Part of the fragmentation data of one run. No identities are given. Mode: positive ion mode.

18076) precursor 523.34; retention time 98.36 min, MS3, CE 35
Major (30-100%): 419.2306 | Minor (0-10%): 227.4423 / 478.1990

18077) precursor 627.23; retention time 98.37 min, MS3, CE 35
Major (30-100%): 523.1867 | Moderate (10-30%): 459.5466 | Minor (0-10%): 315.4229 / 324.3055 / 419.2386

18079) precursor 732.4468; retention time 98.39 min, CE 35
Major (30-100%): 611.1973 / 715.3530 | Moderate (10-30%): 507.3564 / 714.6503 | Minor (0-10%): 329.1550 / 375.2228 / 463.4448 / 477.4720 / 504.8581 / 521.0322 / 523.3252 / 567.1150

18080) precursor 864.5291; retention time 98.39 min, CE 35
Major (30-100%): 743.2684 / 847.3154 | Minor (0-10%): 433.2526 / 477.2931 / 489.3646 / 501.5079 / 521.0977 / 549.4059 / 639.4428 / 653.0297 / 699.5123 / 741.3087 / 759.2623 / 846.1182

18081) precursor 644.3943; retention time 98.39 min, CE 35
Major (30-100%): 523.1516 / 627.2443 | Moderate (10-30%): 419.2450

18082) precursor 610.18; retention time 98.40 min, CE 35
Major (30-100%): 355.1787 | Moderate (10-30%): 267.1117 / 281.1154 | Minor (0-10%): 221.1030 / 265.3324 / 339.0207 / 371.1625 / 549.4698 / 591.1527 / 591.8500 / 592.5561 / 593.3477

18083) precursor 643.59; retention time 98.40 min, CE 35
Major (30-100%): 341.2260 / 435.2902 / 508.2829 / 547.4829 / 612.6953 / 625.1853 | Moderate (10-30%): 393.8038 / 418.9169 / 597.5607 / 623.8777

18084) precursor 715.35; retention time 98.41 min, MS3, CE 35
Major (30-100%): 611.2166 | Moderate (10-30%): 270.9764 / 329.3658 / 373.4556 / 477.4232 / 507.2745 | Minor (0-10%): 264.8130 / 403.2107 / 567.1508

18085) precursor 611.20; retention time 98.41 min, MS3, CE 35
Major (30-100%): 507.2982 | Moderate (10-30%): 373.2946 / 478.7206 | Minor (0-10%): 225.2329 / 253.1473 / 269.1033 / 339.3173 / 403.4374 / 417.2776 / 419.4352 / 463.0849 / 545.0992

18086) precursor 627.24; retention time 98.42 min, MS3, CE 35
Major (30-100%): 523.2182 | Moderate (10-30%): 419.1038 | Minor (0-10%): 454.7803 / 608.5416

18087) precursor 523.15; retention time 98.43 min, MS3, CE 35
Major (30-100%): 419.1518 | Moderate (10-30%): 315.0779 / 419.9042 | Minor (0-10%): 331.0590

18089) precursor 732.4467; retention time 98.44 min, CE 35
Major (30-100%): 611.1971 / 715.3709 | Moderate (10-30%): 714.7263 | Minor (0-10%): 507.1804 / 521.0845 / 567.3782 / 583.5008 / 713.2988

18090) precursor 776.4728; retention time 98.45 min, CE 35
Major (30-100%): 655.3485 / 759.2918 | Minor (0-10%): 265.1604 / 302.2225 / 329.3886 / 373.3997 / 479.1711 / 504.5619 / 549.4540 / 551.3137 / 652.7446 / 715.2024

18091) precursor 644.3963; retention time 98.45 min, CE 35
Major (30-100%): 523.1464 / 627.1915 | Minor (0-10%): 419.3937

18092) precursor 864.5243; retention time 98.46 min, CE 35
Major (30-100%): 743.4658 / 847.2980 | Moderate (10-30%): 476.6703 | Minor (0-10%): 295.1267 / 312.9781 / 329.3591 / 415.1938 / 443.1000 / 533.6525 / 549.7330 / 626.0761 / 797.6423 / 829.2803 / 845.7757

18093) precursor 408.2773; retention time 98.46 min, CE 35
Major (30-100%): 341.1920 / 355.2890 / 359.1225 / 390.1223 / 390.9093 | Moderate (10-30%): 182.9644 / 219.0107 / 261.1394 / 265.1895 / 315.0995 / 330.1978 / 342.3429 / 363.0151 / 373.2155

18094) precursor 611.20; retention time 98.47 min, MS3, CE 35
Major (30-100%): 359.2888 / 507.1125 | Moderate (10-30%): 225.1769 / 271.4171 / 327.2391 / 463.0926 | Minor (0-10%): 375.3718

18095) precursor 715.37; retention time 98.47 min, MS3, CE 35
Major (30-100%): 611.1609 | Moderate (10-30%): 545.6238 | Minor (0-10%): 477.3373 / 507.1562

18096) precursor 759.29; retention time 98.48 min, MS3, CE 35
Major (30-100%): 655.3936 | Moderate (10-30%): 551.3016 / 671.4323 | Minor (0-10%): 267.2665 / 566.8509

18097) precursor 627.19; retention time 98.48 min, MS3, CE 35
Major (30-100%): 419.2337 / 523.1522 | Moderate (10-30%): 193.6210 | Minor (0-10%): 504.7833

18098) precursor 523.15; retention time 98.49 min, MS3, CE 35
Major (30-100%): 419.2692 | Moderate (10-30%): 315.1635 | Minor (0-10%): 225.5024

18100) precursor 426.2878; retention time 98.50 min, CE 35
Major (30-100%): 173.0186 / 339.3118 / 395.2766 / 408.3354 | Moderate (10-30%): 147.9366 / 203.2116 / 219.0591 / 245.1422 / 260.7560 / 281.3366 / 324.1495 / 354.1969 / 381.7713 / 408.9450

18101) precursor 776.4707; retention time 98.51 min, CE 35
Major (30-100%): 655.3614 / 759.3750 | Moderate (10-30%): 551.2359 | Minor (0-10%): 225.1821 / 308.1015 / 355.2277 / 373.1208 / 477.3144 / 523.2292 / 549.1787 / 637.0474 / 694.6856 / 741.5865 / 748.1000

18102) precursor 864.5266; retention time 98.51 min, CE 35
Major (30-100%): 743.1751 / 847.2220 | Moderate (10-30%): 476.9163 | Minor (0-10%): 373.2429 / 415.2280 / 463.4069 / 521.0466 / 719.4736 / 725.3380 / 740.0496

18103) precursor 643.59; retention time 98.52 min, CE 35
Major (30-100%): 315.0402 / 327.0274 / 383.7306 / 514.0386 / 543.7979 / 624.5397 / 625.5842 / 626.1968 | Moderate (10-30%): 357.2924 / 403.3324 / 434.8379 / 452.4037 / 486.1032 / 612.4301

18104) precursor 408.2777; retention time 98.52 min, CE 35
Major (30-100%): 147.1220 / 343.2755 / 359.1368 / 362.9790 / 364.3501 / 377.2827 / 390.4289 / 391.2334 | Moderate (10-30%): 146.1851 / 163.2012 / 178.9052 / 201.0602 / 203.9207 / 252.1678

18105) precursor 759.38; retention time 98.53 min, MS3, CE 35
Major (30-100%): 309.6593 / 550.9218 / 636.3210 / 655.2507 / 725.6065 | Moderate (10-30%): 251.0382 / 476.9819 / 657.7567

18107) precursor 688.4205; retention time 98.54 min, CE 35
Major (30-100%): 567.1893 / 671.1901 | Moderate (10-30%): 483.3904 | Minor (0-10%): 264.8000 / 505.0460

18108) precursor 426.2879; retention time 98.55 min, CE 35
Major (30-100%): 140.8230 / 152.1102 / 339.3014 / 408.3268 | Moderate (10-30%): 245.2704 / 281.0187 / 287.0739 / 314.1909 / 327.0302 / 355.0899 / 376.9709 | Minor (0-10%): 163.2081 / 182.8850 / 225.2290

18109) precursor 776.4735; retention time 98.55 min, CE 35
Major (30-100%): 655.3840 / 759.3500 | Minor (0-10%): 313.2384 / 329.1133 / 456.9923 / 477.1332 / 541.7541 / 551.0768 / 611.0648 / 653.2797 / 685.1836 / 727.8942 / 758.7003

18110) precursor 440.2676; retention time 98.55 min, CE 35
Major (30-100%): 422.0869 | Moderate (10-30%): 223.0847 / 339.2137 / 386.8660 / 390.9066 / 404.6580 / 423.1550 | Minor (0-10%): 160.9867 / 174.9937 / 274.7591 / 281.3232 / 296.3426 / 311.3254 / 407.4474

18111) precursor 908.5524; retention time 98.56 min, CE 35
Major (30-100%): 787.2626 / 891.2191 | Moderate (10-30%): 477.2574 / 543.4579 / 653.0998 / 655.4237 / 683.2643 / 741.1408 / 803.6282 / 890.3508 | Minor (0-10%): 310.8631 / 495.5977 / 637.5209 / 699.5743

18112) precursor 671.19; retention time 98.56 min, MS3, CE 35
Major (30-100%): 567.3503 | Moderate (10-30%): 463.2148 | Minor (0-10%): 394.5602 / 547.5172

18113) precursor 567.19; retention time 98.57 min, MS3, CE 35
Major (30-100%): 463.2678 | Minor (0-10%): 255.2341 / 269.2847 / 417.4305 / 445.1263

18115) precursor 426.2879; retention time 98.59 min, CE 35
Major (30-100%): 309.3215 / 339.1742 / 379.3819 / 408.2608 | Moderate (10-30%): 156.9388 / 216.0285 / 402.7846 / 409.4701 | Minor (0-10%): 220.2332

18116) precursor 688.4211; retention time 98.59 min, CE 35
Major (30-100%): 567.0600 / 671.2880 | Moderate (10-30%): 670.5884 | Minor (0-10%): 294.7381 / 345.7900 / 463.0289 / 477.3504 / 567.6848

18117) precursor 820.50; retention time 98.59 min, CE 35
Major (30-100%): 611.2848 / 699.1214 / 802.6841 / 803.4287 | Moderate (10-30%): 299.1860 / 313.3312 / 367.1241 / 417.2639 / 567.6375 / 655.4233 | Minor (0-10%): 477.3154 / 764.5001 / 773.5900 / 784.4874

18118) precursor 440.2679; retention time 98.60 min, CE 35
Major (30-100%): 134.9892 / 171.0819 / 277.3109 / 281.1259 / 351.6563 / 365.9624 / 384.1367 / 387.2164 / 394.1570 / 404.9256 / 423.1723 | Moderate (10-30%): 192.9235 / 344.1885 / 350.2869

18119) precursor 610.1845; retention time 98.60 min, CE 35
Major (30-100%): 355.0613 | Moderate (10-30%): 267.1914 | Minor (0-10%): 221.1297 / 251.1477 / 281.1068 / 285.0221 / 349.2081 / 371.2219 / 414.1646 / 415.2296 / 489.1127 / 510.7260 / 576.9481 / 591.5484

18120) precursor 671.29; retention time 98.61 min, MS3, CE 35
Major (30-100%): 567.3105 | Moderate (10-30%): 463.0749 | Minor (0-10%): 337.6799 / 359.1157 / 373.1815 / 433.2562 / 522.9482 / 660.7985

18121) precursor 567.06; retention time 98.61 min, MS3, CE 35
Major (30-100%): 359.5117 / 463.2504 | Moderate (10-30%): 416.6016 | Minor (0-10%): 249.4174 / 373.5809

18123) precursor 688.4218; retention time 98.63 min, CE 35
Major (30-100%): 567.3038 / 671.3005 | Moderate (10-30%): 463.0479 | Minor (0-10%): 329.2852 / 565.2109 / 639.3448 / 670.6238

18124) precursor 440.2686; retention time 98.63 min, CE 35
Major (30-100%): 384.0834 / 404.3552 / 422.2378 | Moderate (10-30%): 175.2016 / 182.9698 / 265.1108 / 269.7929 / 337.4133 / 341.2809 / 353.2051 / 362.7233 / 394.2820 / 399.0155 / 423.2949

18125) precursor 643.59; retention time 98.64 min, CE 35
Major (30-100%): 295.2975 / 309.1244 / 331.8655 / 410.0298 / 463.3929 / 523.8498 / 544.3068 / 557.8444 / 625.4435 / 626.6552 | Moderate (10-30%): 257.2322 / 370.2995 / 480.7714 / 612.5305

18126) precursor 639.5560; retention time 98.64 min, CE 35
Major (30-100%): 389.2635 / 621.6581 | Moderate (10-30%): 215.1709 / 386.8983 / 604.0995 / 611.8072 | Minor (0-10%): 171.0226

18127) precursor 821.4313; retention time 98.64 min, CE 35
Major (30-100%): 699.3804 / 803.3734 / 804.3687 | Moderate (10-30%): 477.0597 / 523.3884 / 680.9789 / 700.5150 / 715.3191 / 734.7233 / 784.4067 | Minor (0-10%): 269.1471 / 355.3932 / 569.5247 / 786.3718

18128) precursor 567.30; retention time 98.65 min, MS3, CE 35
Major (30-100%): 463.2773 | Moderate (10-30%): 359.2625 / 373.0648 / 375.1810 | Minor (0-10%): 177.3886 / 313.3029 / 419.4413

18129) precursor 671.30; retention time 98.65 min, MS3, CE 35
Major (30-100%): 463.1817 / 567.0906 | Minor (0-10%): 359.2324 / 516.9625 / 580.1892 / 591.4225

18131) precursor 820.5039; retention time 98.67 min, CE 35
Major (30-100%): 699.3442 / 803.3256 / 804.3798 | Moderate (10-30%): 700.4213 / 786.0456 | Minor (0-10%): 375.4644 / 477.6851 / 486.2300 / 522.2355 / 567.3569 / 578.1785 / 595.2202 / 760.4781 / 784.3287

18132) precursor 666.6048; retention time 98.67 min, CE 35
Major (30-100%): 261.1568 / 631.3448 / 649.4313 | Moderate (10-30%): 579.4238 / 594.0322 / 610.4185 / 647.4097 | Minor (0-10%): 563.1989

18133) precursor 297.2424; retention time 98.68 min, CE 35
Major (30-100%): 279.2556 | Moderate (10-30%): 139.0686 / 239.2423 | Minor (0-10%): 196.9732 / 199.2257 / 205.1602 / 210.9285 / 221.1212 / 224.8564 / 253.2012 / 255.2405 / 263.1747 / 281.1434

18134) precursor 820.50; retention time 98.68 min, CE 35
Major (30-100%): 699.1514 / 802.3831 / 803.3132 | Moderate (10-30%): 477.2448 / 548.8986 / 759.1661 / 796.6992 | Minor (0-10%): 373.2683 / 551.1661 / 567.0560 / 584.1734 / 595.3309 / 715.1776 / 733.9661

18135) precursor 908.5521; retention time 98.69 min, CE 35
Major (30-100%): 522.4392 / 787.4040 / 891.2847 | Moderate (10-30%): 295.1934 / 354.8600 / 373.2082 / 431.2888 / 463.3102 / 479.2461 / 551.4630 / 611.2324 / 629.2838 / 697.3397 | Minor (0-10%): 307.2070

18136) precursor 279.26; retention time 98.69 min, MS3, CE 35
Major (30-100%): 221.2787 / 261.2905 | Moderate (10-30%): 148.9558 / 169.0023 / 183.0130 / 193.1370 / 205.0123 / 217.2203 / 237.2015 / 240.2036 | Minor (0-10%): 118.9951 / 214.9534 / 233.6339

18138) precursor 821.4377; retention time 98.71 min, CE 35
Major (30-100%): 699.2690 / 802.7448 / 803.4286 / 804.3906 | Moderate (10-30%): 700.3978 | Minor (0-10%): 329.0901 / 373.3826 / 432.9075 / 569.7599 / 595.1160 / 655.4371 / 697.3466 / 716.4164 / 785.6115

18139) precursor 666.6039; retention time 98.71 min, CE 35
Major (30-100%): 625.6777 | Moderate (10-30%): 237.2143 / 323.0030 / 452.1957 / 526.4861

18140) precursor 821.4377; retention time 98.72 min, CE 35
Major (30-100%): 700.2040 / 803.6309 / 804.4419 / 805.3397 | Moderate (10-30%): 596.1940 / 699.1076 / 701.3245 / 785.3412 | Minor (0-10%): 477.4247 / 478.6670 / 511.0218 / 547.3998 / 556.4590 / 755.3041

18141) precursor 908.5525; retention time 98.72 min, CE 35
Major (30-100%): 787.2145 / 891.3122 | Moderate (10-30%): 373.4103 / 397.2053 / 523.1277 / 655.5621 / 743.6039 / 785.0173 / 803.2352 / 837.7225 / 881.6355 / 889.8031 | Minor (0-10%): 477.6897 / 637.2108

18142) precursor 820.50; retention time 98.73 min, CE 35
Major (30-100%): 699.3028 / 802.6446 / 803.4855 | Moderate (10-30%): 521.0701 / 784.5550 | Minor (0-10%): 329.2057 / 440.3802 / 477.1783 / 489.2823 / 555.3744 / 557.6789 / 574.0287 / 586.3019 / 715.5092

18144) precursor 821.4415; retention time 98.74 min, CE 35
Major (30-100%): 700.1628 / 701.3111 / 758.0640 / 786.4738 / 804.3969 / 805.5590 | Moderate (10-30%): 231.8277 / 336.6541 / 342.3579 / 373.2918 / 460.9033 / 607.0319 / 760.4020 / 803.1639

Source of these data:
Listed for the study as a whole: food metagenome, blank sample
MS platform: LTQ-FT (Thermo Fisher Scientific)
This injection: food: Liquid milk; organism: food metagenome
Title: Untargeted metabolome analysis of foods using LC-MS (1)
